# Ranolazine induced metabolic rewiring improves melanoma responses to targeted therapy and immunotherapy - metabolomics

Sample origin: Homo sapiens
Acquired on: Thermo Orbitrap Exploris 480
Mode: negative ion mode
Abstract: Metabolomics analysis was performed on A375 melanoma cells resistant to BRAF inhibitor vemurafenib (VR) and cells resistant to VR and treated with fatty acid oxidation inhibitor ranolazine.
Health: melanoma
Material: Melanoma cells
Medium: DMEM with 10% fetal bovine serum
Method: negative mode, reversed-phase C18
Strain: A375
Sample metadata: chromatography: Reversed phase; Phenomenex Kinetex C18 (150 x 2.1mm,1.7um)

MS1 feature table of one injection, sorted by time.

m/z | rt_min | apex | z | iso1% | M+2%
957.510 | 2.07 | 3.7e5 | 2 | 101 | -
945.004 | 2.07 | 1.7e5 | 2 | 79 | -
412.173 | 2.07 | 1.5e5 | - | - | -
951.510 | 2.07 | 9.6e4 | - | - | -
237.150 | 2.07 | 9.4e4 | - | - | -
392.292 | 2.07 | 8.9e4 | - | - | -
193.087 | 2.07 | 7.5e4 | - | - | -
621.334 | 2.07 | 6.3e4 | - | - | -
757.915 | 2.08 | 2.8e5 | 1 | 44 | -
420.153 | 2.08 | 1.6e5 | - | - | -
431.135 | 2.08 | 1.3e5 | - | - | -
445.150 | 2.08 | 1.2e5 | - | - | -
281.176 | 2.08 | 1.1e5 | - | - | -
349.242 | 2.08 | 1.0e5 | - | - | -
226.181 | 2.08 | 9.9e4 | - | - | -
409.262 | 2.08 | 8.6e4 | - | - | -
126.965 | 2.08 | 5.8e4 | - | - | -
387.294 | 2.08 | 5.4e4 | - | - | -
315.218 | 2.08 | 1.2e5 | - | - | -
549.290 | 2.08 | 1.0e5 | - | - | -
286.202 | 2.08 | 9.3e4 | - | - | -
841.521 | 2.08 | 7.6e4 | - | - | -
243.053 | 2.08 | 6.9e4 | - | - | -
387.239 | 2.08 | 6.7e4 | - | - | -
213.056 | 2.08 | 6.4e4 | - | - | -
165.019 | 2.08 | 6.0e4 | - | - | -
366.222 | 2.09 | 4.1e5 | - | - | -
65.015 | 2.09 | 3.8e5 | - | - | -
959.018 | 2.09 | 3.2e5 | - | - | -
285.065 | 2.09 | 3.0e5 | - | - | -
159.067 | 2.09 | 1.7e5 | - | - | -
445.187 | 2.09 | 1.7e5 | - | - | -
115.051 | 2.09 | 1.6e5 | - | - | -
95.025 | 2.09 | 1.6e5 | - | - | -
99.020 | 2.09 | 1.4e5 | - | - | -
407.041 | 2.09 | 1.2e5 | - | - | -
437.268 | 2.09 | 9.9e4 | - | - | -
365.182 | 2.09 | 7.7e4 | - | - | -
313.165 | 2.09 | 6.1e4 | - | - | -
257.103 | 2.09 | 5.4e4 | - | - | -
